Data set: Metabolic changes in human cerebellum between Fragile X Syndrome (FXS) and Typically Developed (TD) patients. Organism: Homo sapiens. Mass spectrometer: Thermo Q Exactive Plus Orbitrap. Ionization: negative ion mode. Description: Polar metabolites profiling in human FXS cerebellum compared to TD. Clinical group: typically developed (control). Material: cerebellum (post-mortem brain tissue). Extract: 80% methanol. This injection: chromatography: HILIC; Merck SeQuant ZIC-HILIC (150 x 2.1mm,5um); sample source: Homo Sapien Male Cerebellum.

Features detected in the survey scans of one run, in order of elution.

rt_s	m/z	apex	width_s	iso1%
453	233.800	2.1e4	4	-
453	260.819	2.0e4	4	-
453	270.797	8.0e4	9	31
453	234.820	4.8e4	12	-
453	257.820	3.2e4	11	-
453	230.801	2.7e4	6	-
453	236.799	2.7e4	6	-
453	259.820	2.1e4	6	-
453	341.891	2.1e4	9	-
454	246.057	1.2e5	12	15
454	228.993	9.9e4	15	-
454	199.804	9.7e4	12	-
454	177.859	9.5e4	9	-
454	178.858	7.8e4	9	-
454	174.886	6.4e4	12	-
454	151.873	6.1e4	9	-
454	191.858	5.7e4	10	-
454	91.028	4.4e4	4	-
454	257.176	4.0e4	4	-
454	200.173	3.3e4	22	-
454	193.854	3.3e4	9	-
454	232.094	3.3e4	32	-
454	108.901	3.3e4	7	-
454	234.802	3.1e4	6	-
454	255.791	2.9e4	12	-
454	377.086	2.4e4	12	-
454	280.785	2.2e4	9	-
454	316.855	2.0e4	9	-
454	320.092	2.0e4	10	-
454	247.040	1.2e5	12	-
456	195.810	1.6e5	12	-
456	134.901	5.4e4	12	-
456	209.066	4.1e4	16	-
456	135.898	2.8e4	7	-
456	228.000	2.3e4	13	-
456	236.817	2.2e4	12	-
456	253.794	4.4e4	12	-
457	203.053	7.9e4	18	-
457	134.945	2.8e4	6	-
457	124.000	2.1e4	12	-
460	275.054	6.9e4	9	5
460	161.056	6.3e4	22	-
460	244.067	6.1e4	22	-
460	91.029	3.7e4	9	-
460	119.034	3.2e4	31	-
460	107.049	3.0e4	51	-
460	100.039	2.5e4	7	-
460	99.044	2.5e4	13	-
461	290.088	9.4e4	9	6
461	280.997	5.4e4	23	-
461	206.046	4.6e4	13	-
461	204.913	3.8e4	13	-
461	216.869	3.1e4	12	-
461	182.854	2.2e4	12	-
461	207.139	2.1e4	22	-
461	188.939	2.0e4	9	-
461	144.915	2.0e4	13	-
463	145.050	1.5e5	19	-
463	92.928	1.4e5	51	-
463	272.063	1.0e5	11	8
463	161.913	8.8e4	15	-
463	148.051	8.1e4	6	-
463	121.051	5.7e4	6	-
463	92.024	5.6e4	19	-
463	134.035	5.3e4	6	-
463	130.040	5.3e4	7	-
463	105.045	4.9e4	6	-
463	192.911	4.7e4	17	-
463	200.895	4.4e4	13	-
463	124.050	4.3e4	7	-
463	133.051	4.3e4	20	-
463	201.906	4.1e4	16	-
463	189.077	4.0e4	4	-
463	186.078	3.6e4	20	-
463	110.035	3.6e4	6	-
463	108.019	3.4e4	9	-
463	94.992	3.1e4	18	-
463	240.887	2.7e4	8	-
463	187.061	2.7e4	17	-
463	245.125	2.7e4	9	-
463	244.906	2.6e4	4	-
463	94.029	2.5e4	20	-
463	138.066	2.5e4	13	-
463	173.045	2.4e4	10	-
463	302.022	2.3e4	9	-
463	100.003	2.3e4	19	-
463	273.121	2.1e4	6	-
463	146.060	2.1e4	12	-
463	111.055	2.1e4	17	-
463	256.861	2.1e4	9	-
464	118.050	1.8e5	4	-
464	100.984	1.6e5	72	-
464	134.912	5.5e4	22	-
464	189.087	5.1e4	9	-
464	107.024	3.5e4	10	-
464	156.920	3.5e4	15	-
464	136.918	3.1e4	25	-
464	166.956	3.0e4	9	-
464	94.925	2.3e4	20	-
464	182.931	2.3e4	9	-
466	195.905	1.2e5	19	-
466	234.838	3.8e4	15	-
466	122.966	3.5e4	15	-
466	257.953	2.7e4	9	-
467	133.991	1.6e5	15	-
467	138.909	4.2e4	15	-
467	330.081	3.2e4	7	-
467	272.883	2.2e4	13	-
468	236.870	6.9e4	28	-
469	90.922	1.0e5	16	-
469	191.981	9.5e4	10	-
469	173.986	5.9e4	9	-
469	122.035	5.2e4	10	-
469	325.089	4.9e4	9	-
469	150.066	4.4e4	20	-
469	357.013	4.2e4	12	12
469	158.042	3.7e4	7	-
469	116.923	3.6e4	15	-
469	111.044	2.5e4	13	-
469	115.050	2.3e4	22	-
469	116.034	2.3e4	6	-
469	141.055	2.1e4	19	-
469	257.969	2.0e4	8	-
470	203.028	1.4e5	9	-
470	259.091	1.1e5	6	12
470	100.932	1.0e5	9	-
470	155.975	9.3e4	9	-
470	217.976	6.3e4	7	-
470	293.029	4.8e4	7	-
470	193.976	4.6e4	9	-
470	196.903	3.4e4	13	-
470	116.931	3.3e4	12	-
470	308.956	2.5e4	9	-
470	339.003	2.2e4	15	-
470	255.019	2.1e4	10	-
470	315.011	2.0e4	6	-
470	298.114	5.4e4	9	8
472	175.072	4.1e4	10	-
472	219.992	3.7e4	17	-
472	116.932	3.1e4	9	-
472	329.040	2.5e4	6	-
472	156.066	2.5e4	30	-
472	300.130	2.5e4	9	-
472	235.961	2.3e4	9	-
472	327.022	2.1e4	6	-
473	84.008	2.0e5	19	-
473	143.915	1.6e5	26	-
473	129.055	1.5e5	96	-
473	271.103	1.5e5	6	14
473	192.036	5.4e4	7	-
473	305.040	4.7e4	4	-
473	404.105	4.6e4	16	21
473	358.136	4.3e4	8	12
473	239.077	4.1e4	16	-
473	242.052	4.0e4	21	-
473	228.990	3.7e4	13	-
473	310.078	3.2e4	9	-
473	116.924	2.9e4	15	-
473	273.077	2.6e4	7	-
473	424.099	2.0e4	6	-
473	288.120	4.2e4	12	-
473	292.068	2.0e4	10	-
474	191.067	8.5e4	16	-
474	436.110	4.6e4	6	16
474	305.096	4.4e4	6	-
474	72.008	3.8e4	40	-
474	321.070	2.1e4	6	-
474	138.019	2.1e4	13	-
474	494.202	2.0e4	16	-
475	245.114	4.7e4	17	-
475	228.064	3.8e4	12	-
475	370.147	2.2e4	13	-
476	436.165	9.7e4	14	-
476	269.980	8.2e4	17	-
476	139.983	6.4e4	13	-
476	97.028	4.0e4	6	-
476	206.030	3.9e4	24	-
476	144.915	2.2e4	17	-
476	250.018	2.2e4	6	-
476	341.150	1.8e5	16	-
477	227.992	1.6e5	22	-
477	317.052	7.3e4	14	-
477	601.173	4.4e4	11	-
477	122.024	3.0e4	17	-
477	238.108	2.8e4	29	-
477	264.966	2.1e4	19	-
478	452.139	4.5e4	14	13
479	168.017	7.3e4	20	-
479	523.271	4.4e4	10	-
479	89.036	4.0e4	13	-
479	213.149	3.6e4	43	-
479	255.227	3.0e4	6	-
479	125.000	2.9e4	13	-
479	220.178	2.8e4	12	-
479	269.024	2.5e4	22	-
479	317.042	2.5e4	14	-
479	211.170	2.1e4	9	-
479	247.963	5.3e4	10	18
479	545.254	3.4e4	11	-
480	84.008	1.9e5	11	-
480	131.058	8.8e4	13	-
480	654.341	7.5e4	9	-
480	785.412	6.0e4	7	-
480	203.992	5.9e4	17	-
480	449.119	5.8e4	11	-
480	341.052	5.2e4	13	-
480	214.044	4.1e4	19	-
481	448.121	1.5e5	11	-
481	284.111	2.6e4	10	-
481	319.047	2.4e4	14	-
482	197.021	1.8e5	13	-
482	392.202	1.3e5	9	19
482	140.939	1.2e5	13	-
482	147.029	1.1e5	32	-
482	230.987	8.1e4	12	19
482	304.079	5.8e4	10	9
482	450.116	5.7e4	11	-
482	78.958	4.6e4	16	-
482	302.101	4.3e4	10	-
482	185.997	4.0e4	11	-
482	414.171	3.9e4	11	38
482	231.985	3.4e4	11	-
482	241.092	3.1e4	11	-
482	676.323	2.7e4	11	-
482	170.041	2.7e4	7	-
482	161.970	2.5e4	13	-
482	111.044	2.3e4	19	-
482	602.173	2.0e4	11	-
482	472.179	1.1e5	13	21
482	231.098	7.3e4	18	-
482	310.126	6.5e4	14	17
482	649.305	4.2e4	10	26
482	655.344	2.2e4	9	-
483	342.153	6.4e4	9	16
483	132.065	4.7e4	13	-
483	203.982	4.5e4	16	-
483	97.027	3.7e4	11	-
483	189.077	3.5e4	14	-
483	242.080	3.3e4	11	-
483	275.030	3.0e4	9	-
483	101.034	2.9e4	20	-
483	126.055	2.9e4	48	-
483	319.091	2.4e4	12	-
483	187.061	2.2e4	7	-
485	127.050	1.3e5	6	-
485	88.042	6.1e4	10	-
485	226.048	5.5e4	9	-
485	374.032	5.4e4	13	-
485	218.078	5.3e4	16	-
485	540.217	4.0e4	11	-
485	172.142	3.4e4	111	-
485	247.972	2.8e4	16	-
485	179.055	2.6e4	27	-
485	112.987	2.6e4	13	-
485	287.054	2.2e4	7	-
485	406.099	3.0e4	10	16
486	274.078	7.7e4	9	13
486	144.066	2.1e4	10	-
486	463.121	4.0e4	5	31
487	294.029	7.6e4	12	8
487	113.023	5.2e4	46	-
487	159.102	4.3e4	100	-
487	257.176	4.1e4	19	-
487	332.051	3.1e4	7	-
487	201.113	2.7e4	14	-
487	143.034	2.6e4	55	-
488	402.165	6.2e4	6	-
488	314.088	6.2e4	6	-
488	357.152	5.1e4	7	-
488	278.982	4.6e4	11	-
488	451.165	3.0e4	6	-
489	277.059	8.0e4	6	-
489	325.126	7.9e4	5	16
489	478.121	4.3e4	4	32
489	320.095	2.2e4	5	-
489	276.131	2.0e4	4	-
489	230.039	1.3e5	6	-
489	487.179	4.1e4	6	31
489	381.110	3.7e4	7	-
489	466.165	2.6e4	7	-
490	356.150	7.5e4	9	-
490	150.066	6.3e4	6	-
490	145.054	5.9e4	6	-
490	132.922	5.7e4	10	-
490	284.980	4.9e4	7	-
490	175.061	4.8e4	4	-
490	100.039	3.6e4	56	-
490	291.131	3.3e4	7	-
491	347.051	5.4e4	14	-
491	329.087	5.4e4	7	-
492	208.984	1.7e5	9	-
492	120.065	1.6e5	482	-
492	99.924	1.2e5	73	-
492	183.017	8.7e4	19	-
492	101.932	6.1e4	10	-
492	135.894	5.7e4	13	-
492	262.972	5.3e4	10	-
492	207.036	4.3e4	6	-
492	183.986	4.2e4	10	-
492	349.046	3.8e4	9	-
492	385.147	3.7e4	7	-
492	180.991	3.5e4	7	-
492	168.102	3.3e4	77	-
492	155.070	3.2e4	41	-
492	114.055	2.8e4	41	-
492	242.992	2.5e4	3	-
492	409.041	2.3e4	7	-
492	355.002	2.1e4	6	-
492	459.170	2.1e4	6	-
492	493.120	7.0e4	6	36
492	460.110	4.0e4	10	18
492	476.084	2.1e4	13	-
493	319.078	1.5e5	13	-
493	115.002	1.4e5	7	-
493	335.095	1.3e5	16	17
493	218.992	9.0e4	16	-
493	308.033	6.4e4	16	11
493	131.034	6.3e4	27	-
493	364.092	4.9e4	13	11
493	245.987	4.6e4	6	-
493	201.997	4.6e4	9	-
493	220.987	3.9e4	12	-
493	229.044	3.8e4	4	-
493	301.998	3.8e4	7	-
493	471.071	3.7e4	10	-
493	387.987	2.4e4	13	-
493	472.065	8.6e4	13	39
493	288.930	3.5e4	13	-
493	619.063	2.2e4	13	36
493	640.117	2.0e4	13	31
495	142.998	1.3e5	17	-
495	124.013	6.5e4	7	-
495	270.077	4.7e4	10	-
495	224.932	4.2e4	13	-
495	137.060	4.0e4	86	-
495	436.113	2.8e4	8	-
495	133.065	2.5e4	10	-
495	365.136	2.4e4	13	-
495	558.990	2.2e4	9	-
495	439.055	4.2e4	13	-
496	129.055	1.8e5	41	-
496	132.056	1.7e5	6	-
496	83.024	1.6e5	12	-
496	87.044	1.5e5	201	-
496	173.008	1.4e5	22	-
496	148.051	8.4e4	6	-
496	82.028	8.4e4	6	-
496	146.058	8.2e4	14	-
496	499.052	7.6e4	8	-
496	201.965	6.6e4	14	-
496	122.035	6.6e4	6	-
496	136.050	6.1e4	13	-
496	325.996	5.8e4	13	-
496	120.056	5.7e4	4	-
496	125.034	5.2e4	16	-
496	97.039	4.4e4	25	-
496	662.103	3.4e4	13	-
496	145.013	3.3e4	25	-
496	433.975	2.9e4	10	-
496	543.017	2.9e4	9	-
496	598.008	2.7e4	12	-
496	317.038	2.7e4	12	-
496	100.003	2.5e4	38	-
496	221.938	2.3e4	12	-
496	144.915	2.2e4	6	-
496	443.932	2.1e4	13	-
496	274.935	2.1e4	9	-
496	291.946	2.1e4	16	-
496	336.106	2.1e4	13	-
496	578.949	3.4e4	9	16
496	343.076	2.1e4	14	-
498	236.005	1.8e5	16	9
498	286.978	1.4e5	12	-
498	79.956	1.2e5	12	-
498	298.024	1.2e5	9	-
498	191.019	9.4e4	35	-
498	238.020	9.2e4	10	-
498	190.035	9.1e4	14	-
498	451.011	9.0e4	13	31
498	205.922	8.5e4	16	-
498	99.007	8.3e4	13	-
498	521.034	6.7e4	8	20
498	167.996	6.2e4	9	-
498	418.001	5.8e4	10	-
498	112.987	4.6e4	10	-
498	367.052	4.0e4	8	-
498	135.944	3.9e4	62	-
498	102.018	3.8e4	10	-
498	321.014	3.1e4	9	-
498	554.972	3.0e4	9	-
498	172.105	3.0e4	23	-
498	149.986	2.8e4	9	-
498	359.042	2.6e4	6	-
498	189.003	2.6e4	6	-
498	371.083	2.5e4	9	-
498	111.055	2.5e4	9	-
498	341.073	2.4e4	9	-
498	358.047	2.2e4	6	-
498	213.143	2.1e4	7	-
498	351.057	1.5e5	7	14
